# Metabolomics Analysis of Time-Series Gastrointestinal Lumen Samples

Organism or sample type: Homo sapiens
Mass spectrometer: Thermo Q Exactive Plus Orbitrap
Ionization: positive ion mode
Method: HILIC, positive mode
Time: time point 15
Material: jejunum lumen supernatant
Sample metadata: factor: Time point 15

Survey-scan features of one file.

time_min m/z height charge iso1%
13.84 72.0810 1.2e6 - -
13.84 60.0448 1.1e6 - -
13.85 214.0998 1.1e6 - -
13.85 115.1233 3.7e5 - -
13.86 60.0448 1.2e6 - -
13.86 92.0371 3.2e5 - -
13.87 122.0968 1.5e6 - -
13.87 214.0338 6.1e5 - -
13.87 77.0387 2.0e6 1 7
13.87 72.0810 1.1e6 - -
13.87 160.0233 3.5e5 - -
13.87 196.1743 2.4e5 - -
13.89 111.0920 9.8e5 - -
13.89 83.0606 7.5e5 - -
13.89 118.0865 7.5e5 - -
13.89 139.1234 6.3e5 - -
13.89 80.9481 3.8e5 - -
13.90 77.0387 1.9e6 1 7
13.90 139.1234 6.6e5 - -
13.90 214.1454 5.9e5 1 13
13.90 214.0302 4.9e5 1 6
13.91 214.1487 6.8e5 1 11
13.91 95.0494 5.4e5 - -
13.91 84.0810 6.0e5 1 5
13.91 101.0793 5.0e5 - -
13.92 118.0656 2.3e6 - -
13.92 88.1123 3.8e5 - -
13.93 118.0865 7.2e5 - -
13.93 135.1019 5.9e5 1 5
13.94 111.0920 8.8e5 - -
13.94 163.1333 9.5e5 - -
13.95 214.0330 6.3e5 - -
13.96 118.0656 2.3e6 - -
13.96 77.0387 2.0e6 - -
13.96 83.0606 8.2e5 - -
13.96 61.0400 3.2e5 - -
13.96 84.0810 6.3e5 - -
13.97 88.0760 2.6e6 - -
13.97 122.0968 1.5e6 - -
13.97 95.0494 4.9e5 - -
13.98 72.0810 8.6e5 1 7
13.98 102.1280 7.7e5 - -
13.98 214.0296 3.5e5 - -
13.98 139.1233 5.3e5 - -
13.99 122.0967 1.5e6 - -
14.00 60.0447 1.3e6 - -
14.00 83.0605 8.0e5 - -
14.00 101.0793 5.3e5 - -
14.01 72.0810 7.8e5 - -
14.01 118.0865 6.3e5 - -
14.01 75.1000 4.8e5 - -
14.01 77.0386 1.7e6 1 9
14.01 84.0810 7.8e5 - -
14.03 102.1280 7.9e5 - -
14.03 101.0793 4.6e5 - -
14.04 77.0386 1.9e6 - -
14.05 144.9826 5.6e5 - -
14.06 118.0867 5.2e5 - -
14.06 84.0810 9.2e5 - -
14.07 60.0447 1.3e6 - -
14.07 113.1076 7.5e5 - -
14.08 77.0386 1.8e6 - -
14.08 83.0606 8.2e5 1 8
14.08 102.1280 6.3e5 - -
14.08 75.1000 4.5e5 - -
14.10 214.0346 6.0e5 - -
14.10 214.1499 5.3e5 - -
14.10 118.0865 5.0e5 - -
14.10 88.1123 3.0e5 - -
14.11 60.0448 1.3e6 - -
14.11 84.0810 9.1e5 - -
14.12 111.0920 7.5e5 - -
14.12 102.1280 6.5e5 - -
14.12 214.0299 4.7e5 - -
14.12 101.0793 5.3e5 - -
14.13 77.0387 1.9e6 1 7
14.13 214.1470 6.7e5 1 12
14.13 122.0967 1.5e6 - -
14.13 144.9826 5.7e5 - -
14.13 118.0865 4.8e5 - -
14.13 88.1123 3.0e5 - -
14.14 92.0371 2.8e5 - -
14.15 113.1076 6.5e5 - -
14.16 83.0606 8.3e5 - -
14.16 118.0866 4.9e5 - -
14.17 60.0448 1.4e6 - -
14.18 122.0968 1.5e6 - -
14.19 102.1280 6.3e5 - -
14.19 114.0917 3.9e5 1 7
14.20 72.0810 5.4e5 - -
14.20 60.0448 1.4e6 - -
14.21 135.1019 5.5e5 - -
14.22 83.0606 8.7e5 - -
14.22 118.0865 4.7e5 1 12
14.24 77.0387 2.0e6 - -
14.24 214.0349 5.9e5 - -
14.25 61.0400 3.1e5 - -
14.25 77.0386 1.9e6 1 7
14.25 214.1463 6.4e5 - -
14.29 102.1280 5.6e5 - -
14.29 72.0810 4.6e5 - -
14.30 84.0810 1.4e6 - -
14.30 77.0386 2.0e6 - -
14.30 75.1000 4.6e5 - -
14.30 119.0688 3.0e5 - -
14.31 83.0606 9.5e5 - -
14.32 60.0447 1.5e6 - -
14.32 80.0497 2.4e5 - -
14.32 101.0793 5.7e5 - -
14.32 72.0810 4.1e5 - -
14.35 95.0494 4.1e5 - -
14.35 122.0967 1.6e6 - -
14.35 60.0447 1.5e6 - -
14.35 83.0606 9.5e5 - -
14.36 214.1487 6.7e5 - -
14.36 214.1450 5.5e5 - -
14.36 214.0302 5.3e5 - -
14.36 80.9481 3.1e5 - -
14.37 84.0810 1.4e6 - -
14.37 114.0917 4.3e5 - -
14.39 77.0387 1.9e6 1 8
14.40 60.0448 1.4e6 - -
14.40 101.0793 5.3e5 1 5
14.41 122.0967 1.6e6 - -
14.41 72.0810 4.0e5 - -
14.41 113.1076 4.0e5 - -
14.42 61.0400 2.5e5 - -
14.42 77.0387 1.9e6 - -
14.42 118.0866 3.3e5 - -
14.44 214.1449 4.9e5 1 6
14.45 101.0793 5.7e5 - -
14.45 72.0810 3.7e5 - -
14.45 214.0329 6.8e5 - -
14.45 61.0400 2.8e5 - -
14.45 122.0968 1.6e6 - -
14.46 114.0917 4.5e5 - -
14.46 92.0371 3.4e5 - -
14.47 214.1492 6.1e5 1 13
14.48 84.0810 6.9e5 - -
14.50 80.0497 2.6e5 - -
14.50 77.0387 1.7e6 1 9
14.52 118.0656 2.3e6 - -
14.52 102.1280 6.0e5 - -
14.52 101.0794 5.2e5 - -
14.53 84.0810 4.1e5 - -
14.54 77.0387 1.7e6 - -
14.54 72.0810 3.1e5 - -
14.55 214.0358 4.2e5 - -
14.55 135.1019 7.0e5 - -
14.56 102.1280 5.8e5 - -
14.56 75.1000 4.2e5 - -
14.57 122.0968 1.5e6 - -
14.57 101.0793 5.9e5 - -
14.57 113.1076 3.3e5 - -
14.58 60.0448 8.2e5 - -
14.59 135.1020 5.6e5 - -
14.59 92.0371 3.4e5 - -
14.60 61.0400 2.9e5 - -
14.60 114.0917 4.2e5 - -
14.61 122.0968 1.6e6 - -
14.61 214.1468 6.2e5 - -
14.62 83.0606 6.9e5 1 8
14.62 196.1743 2.6e5 - -
14.62 101.0794 5.7e5 - -
14.63 214.1494 6.2e5 - -
14.63 77.0387 1.9e6 - -
14.64 214.1454 5.0e5 - -
14.64 111.0920 4.6e5 - -
14.65 118.0656 2.5e6 - -
14.66 60.0448 7.8e5 - -
14.67 77.0387 1.6e6 - -
14.67 102.1280 5.2e5 - -
14.67 75.1000 4.1e5 - -
14.67 101.0793 5.7e5 - -
14.68 135.1020 7.0e5 - -
14.68 114.0917 4.4e5 - -
14.69 141.0008 2.6e6 - -
14.69 83.0606 6.2e5 - -
14.69 214.0354 4.5e5 - -
14.69 75.1000 3.8e5 - -
14.69 122.0968 1.6e6 - -
14.70 214.1487 5.7e5 - -
14.70 214.0303 4.6e5 - -
14.71 122.0968 1.6e6 - -
14.71 214.0353 4.6e5 - -
14.71 95.0494 3.7e5 - -
14.71 113.1076 3.0e5 - -
14.72 77.0387 1.7e6 1 7
14.73 60.0448 8.0e5 - -
14.73 214.1448 4.6e5 - -
14.73 75.1000 3.9e5 - -
14.75 101.0794 5.9e5 - -
14.75 111.0920 4.4e5 - -
14.76 114.0917 4.3e5 - -
14.77 214.0346 5.6e5 - -
14.77 75.1001 3.8e5 - -
14.78 118.0656 2.3e6 - -
14.79 60.0448 8.4e5 - -
14.80 214.1467 5.6e5 - -
14.81 141.0008 2.6e6 - -
